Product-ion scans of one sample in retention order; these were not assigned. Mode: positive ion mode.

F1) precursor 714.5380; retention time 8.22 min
125.0314  229
164.9167  207
203.0245  180
232.7747  177
238.9110  162
242.8448  203
333.0087  233
387.2339  158
448.7169  165
459.6728  184
523.9244  169
600.2905  207
625.2386  154
714.5383  1000

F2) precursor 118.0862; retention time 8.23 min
89.1865  297
116.5253  384
118.0867  1000

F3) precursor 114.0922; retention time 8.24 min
114.0914  1000

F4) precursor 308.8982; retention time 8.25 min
90.9733  377
184.8913  516
209.1027  369
238.0698  385
242.9347  338
250.9851  415
254.8643  362
258.8660  377
264.0153  385
267.0994  338
291.1939  423
307.1678  461
307.2410  377
308.8984  1000

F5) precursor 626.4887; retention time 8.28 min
111.1175  494
113.1362  647
133.0863  1000
161.1173  870
180.0616  518
184.8925  541
205.1076  565
249.9974  541
372.2239  623
392.7856  635
499.3215  529
573.4919  541
622.0917  506
623.5255  506

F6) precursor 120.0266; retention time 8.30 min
88.0227  1000
107.9179  231
108.4928  421
108.5156  446
109.5129  554
111.4174  231
116.9550  289

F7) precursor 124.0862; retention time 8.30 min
107.0626  96
124.0858  1000

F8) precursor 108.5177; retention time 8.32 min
89.0083  678
98.0136  1000
106.0221  667

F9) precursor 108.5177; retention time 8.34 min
86.5000  400
108.5197  1000

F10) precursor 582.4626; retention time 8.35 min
89.0572  270
177.1159  381
184.8880  534
190.8984  243
204.0430  270
271.2616  254
303.8604  259
316.9908  275
380.7486  275
442.3230  312
497.8792  249
557.5047  265
565.4672  529
582.4561  1000

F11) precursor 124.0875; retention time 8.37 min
98.3610  138
124.0883  1000

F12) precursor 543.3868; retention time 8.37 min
89.0573  183
174.1650  180
191.8943  167
217.0366  163
243.9156  147
320.8610  150
328.7933  190
340.2278  263
356.4255  253
399.2268  147
431.8669  213
457.7400  153
474.6740  190
543.3865  1000

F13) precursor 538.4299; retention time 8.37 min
133.0873  296
177.1114  574
186.9096  202
203.0309  265
221.1562  260
225.0966  215
227.1293  233
343.3186  211
382.7495  309
418.8091  233
464.7003  206
494.4217  233
522.4665  211
538.4272  1000

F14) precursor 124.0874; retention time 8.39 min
95.0474  83
124.0867  1000

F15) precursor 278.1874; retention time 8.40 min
80.9455  386
105.0665  279
179.0868  253
184.9008  342
185.8888  297
191.0797  361
191.8169  291
192.0910  329
203.0844  247
231.1191  228
233.1363  272
234.1421  316
235.9158  456
278.1915  1000

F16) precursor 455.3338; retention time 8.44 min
175.1000  160
226.9493  96
242.8422  102
252.8693  99
271.8447  90
284.1174  163
316.7502  180
350.0026  151
363.3338  128
381.1832  177
389.0205  125
394.9084  151
437.4157  145
455.3358  1000

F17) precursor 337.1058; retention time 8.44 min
89.0572  382
125.0339  185
158.9646  208
190.9039  405
276.8992  283
296.9111  306
297.1133  202
319.2921  254
319.9175  260
321.1241  243
335.1895  237
335.3278  301
337.1084  1000

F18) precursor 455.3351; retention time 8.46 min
179.1186  159
184.8872  282
227.2009  182
261.8914  400
271.1339  276
284.8148  171
320.8568  200
347.8265  224
371.8100  194
410.8926  165
412.8049  235
452.5071  253
453.4887  182
455.3333  1000

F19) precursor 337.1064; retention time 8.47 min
97.0991  444
151.0965  583
158.9671  444
209.9203  417
223.8721  528
236.8816  398
253.8850  537
296.8734  315
320.2909  343
333.9277  343
337.1065  1000

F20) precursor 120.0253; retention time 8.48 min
100.5275  462
108.5164  1000
108.9944  152
109.0235  273
109.5248  394

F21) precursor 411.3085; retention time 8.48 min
162.9037  70
169.0630  131
219.8715  43
243.9399  142
254.0401  107
254.8995  136
322.7896  48
323.0182  134
333.8112  142
341.8754  56
352.1516  174
355.2322  120
408.6710  24
411.3051  1000

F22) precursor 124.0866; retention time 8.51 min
123.0566  210
124.0466  232
124.0876  1000

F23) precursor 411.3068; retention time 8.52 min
107.0688  562
190.0177  430
216.9221  248
277.9124  281
327.7950  314
331.3354  314
359.2227  446
363.3073  306
366.8130  314
375.8188  248
391.7896  256
395.2758  273
409.2582  421
411.3116  1000

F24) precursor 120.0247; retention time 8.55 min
99.5116  1000

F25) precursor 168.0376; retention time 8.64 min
128.0844  373
168.0387  1000

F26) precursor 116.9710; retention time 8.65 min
98.9849  1000

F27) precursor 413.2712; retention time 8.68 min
158.9647  189
191.8996  109
247.1768  132
265.0538  106
284.8351  95
301.1440  143
337.8299  103
370.2249  106
379.1174  109
387.6808  146
410.8969  92
411.0984  155
411.3452  143
413.2663  1000

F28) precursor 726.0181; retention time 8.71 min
99.0779  462
117.0799  387
117.0971  264
273.1855  321
301.1351  269
337.1039  1000
338.1057  373
372.2896  292
510.8623  283
646.9946  297
717.4966  363
718.0068  292
723.5414  269
726.0141  292

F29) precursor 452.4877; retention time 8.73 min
113.1322  398
149.0995  523
163.1121  523
180.9968  469
189.0053  414
284.8084  422
310.1444  414
332.8247  375
344.8377  406
367.9985  375
384.7471  500
405.3550  375
413.2679  1000
414.2686  617

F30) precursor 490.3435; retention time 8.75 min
234.0387  307
242.8422  422
249.0720  469
278.7947  385
301.8057  312
302.8288  349
305.1315  984
306.1302  318
360.9921  391
361.1921  573
362.9210  365
417.2509  411
473.3188  1000
474.3214  318

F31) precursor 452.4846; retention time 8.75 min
90.9773  230
109.0049  221
195.1157  239
209.2239  252
284.8116  203
309.1227  283
311.2514  199
366.8627  203
413.2668  310
431.7301  230
435.3519  212
436.3687  199
450.3697  208
452.4799  1000

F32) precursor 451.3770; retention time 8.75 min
203.1326  230
217.9804  323
282.8122  342
284.8183  236
334.8148  248
337.9906  224
338.1076  286
380.8574  286
390.6888  348
407.3584  323
413.2697  373
433.3053  248
434.3114  255
451.3771  1000

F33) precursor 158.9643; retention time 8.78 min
90.9762  1000
133.9753  370
135.9709  341
143.0831  311

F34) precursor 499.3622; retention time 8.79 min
90.9772  862
162.9240  1000
184.8919  931
198.9523  827
284.8170  931
286.9625  776
296.8664  776
302.8250  776
307.1717  827
329.8171  931
388.8477  689
453.4843  965
459.4005  845
480.3985  689

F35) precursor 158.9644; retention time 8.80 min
90.9777  1000
117.9590  358

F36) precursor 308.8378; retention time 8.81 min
90.9852  902
132.9694  574
139.9895  918
140.9034  771
168.0410  1000
187.0587  705
191.0851  918
222.8707  951
230.8802  623
238.8959  984
260.8949  689
262.8831  754
265.9799  574
283.9028  951

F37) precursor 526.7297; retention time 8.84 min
125.1316  892
173.1535  1000
184.8926  892
190.9017  908
225.8813  831
271.1502  846
302.9462  892
323.1613  677
324.8503  785
410.7556  785
435.7126  831
438.7595  785
480.2419  769
497.3203  738

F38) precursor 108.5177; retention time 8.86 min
80.6274  73
99.5136  890
101.0085  1000
108.5168  768

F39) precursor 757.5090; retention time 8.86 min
243.1643  480
285.8053  504
292.8657  537
293.1889  585
324.8968  504
326.9460  471
346.7816  512
447.3002  854
476.3289  553
621.4623  521
737.4888  496
746.5374  537
754.0028  488
755.0358  1000

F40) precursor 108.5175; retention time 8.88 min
98.4614  882
98.8346  1000

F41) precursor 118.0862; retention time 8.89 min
116.9701  243
117.9893  225
118.0173  176
118.0842  1000

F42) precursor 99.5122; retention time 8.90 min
74.9406  1000
88.0059  650
97.0101  812

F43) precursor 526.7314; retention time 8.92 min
89.0570  328
101.0684  455
184.8817  410
187.9897  388
190.9004  1000
191.8966  336
208.9140  388
269.7639  336
284.8247  537
324.8072  418
466.7285  537
470.4810  410
509.9678  343
524.5531  328

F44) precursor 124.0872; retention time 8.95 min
83.0300  74
124.0876  1000

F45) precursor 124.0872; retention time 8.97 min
123.0928  103
123.1141  71
123.9604  69
124.0356  135
124.0877  1000
124.1663  27

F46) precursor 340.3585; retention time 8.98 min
80.9474  557
119.9431  86
163.0816  957
184.8898  657
203.0194  1000
241.9758  457
242.1706  557
265.1381  757
306.1418  514
324.1631  500
338.1151  786
338.1956  486
338.3492  757

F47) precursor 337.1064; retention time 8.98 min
87.0593  823
97.0992  839
152.1492  952
200.8611  710
209.1148  791
221.9283  984
247.1426  484
251.9094  888
253.9075  1000
276.9095  807
319.2959  839
335.1789  548

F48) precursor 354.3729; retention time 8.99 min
125.1363  332
158.9573  252
202.8778  332
242.8455  292
284.2954  1000
284.8386  272
285.3018  228
295.1465  322
310.8309  228
311.1850  262
329.1537  228
338.3394  525
351.1904  257
354.3766  782

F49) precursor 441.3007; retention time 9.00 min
107.9633  440
128.0708  520
135.0821  360
153.0626  304
162.9038  312
230.0685  296
271.0913  288
273.1080  504
315.1635  1000
352.6817  408
353.7427  480
374.7136  368
381.3228  496
385.2147  488

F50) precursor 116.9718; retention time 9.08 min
86.9572  844
116.9722  1000

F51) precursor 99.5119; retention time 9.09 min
89.0046  616
97.0110  986
98.0082  1000

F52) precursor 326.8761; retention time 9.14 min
90.9780  1000
158.9611  545
190.8983  390
192.8728  455
200.8581  455
230.8592  374
233.8956  471
238.8849  626
258.1089  398
261.8944  471
263.8898  431
269.8587  528
279.9095  390
283.1197  463

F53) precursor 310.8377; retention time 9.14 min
90.9753  427
149.0265  355
162.9114  847
174.9343  314
185.1116  347
202.9002  436
204.8816  331
226.9582  387
289.9710  323
293.1822  282
308.9059  161
309.1348  1000

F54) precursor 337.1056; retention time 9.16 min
90.9754  161
128.1068  193
132.9833  185
139.1113  276
168.0386  177
169.0503  210
174.9870  189
213.7599  181
218.8648  99
275.9540  222
296.8496  103
320.2982  173
321.3023  235
337.1020  1000

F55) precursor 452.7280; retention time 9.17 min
90.9735  364
148.9392  648
158.9697  591
173.1065  443
216.9166  625
226.9643  1000
284.8160  648
346.7783  545
351.0486  455
355.1839  341
407.3985  693
413.2687  557
442.3608  739
450.3701  534

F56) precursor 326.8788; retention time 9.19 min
90.9752  750
104.0097  447
116.9767  544
158.9633  1000
175.1318  571
194.0704  428
227.8633  527
233.9077  706
256.8889  902
262.8901  455
279.9060  831
288.8656  544
305.9193  491
325.1519  428

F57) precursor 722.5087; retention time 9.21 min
109.1026  210
146.1528  178
190.0975  150
252.8729  156
306.8345  164
362.0283  187
385.7374  156
551.7659  161
555.6672  150
608.4100  161
663.4442  269
685.4370  1000
719.5479  269
722.5101  224

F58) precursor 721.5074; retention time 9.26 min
158.9619  291
190.8981  394
208.9103  333
309.2865  352
337.1099  321
339.2339  376
340.7734  339
362.7576  315
463.3329  303
520.0776  333
595.4931  352
641.9517  382
685.4396  1000
718.5328  394

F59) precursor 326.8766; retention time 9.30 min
82.9466  421
90.9759  671
116.9690  296
158.8719  355
158.9633  1000
190.9012  296
208.9278  415
223.9495  342
233.8943  303
241.8735  316
243.8876  309
251.9160  296
253.9041  382
261.8968  408

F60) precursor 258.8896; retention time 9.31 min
90.9743  1000
147.0143  167
190.0232  392
233.9109  383
251.9061  508
253.9041  333
257.3112  233

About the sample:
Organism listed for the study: Homo sapiens
Acquired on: maXis
Preparation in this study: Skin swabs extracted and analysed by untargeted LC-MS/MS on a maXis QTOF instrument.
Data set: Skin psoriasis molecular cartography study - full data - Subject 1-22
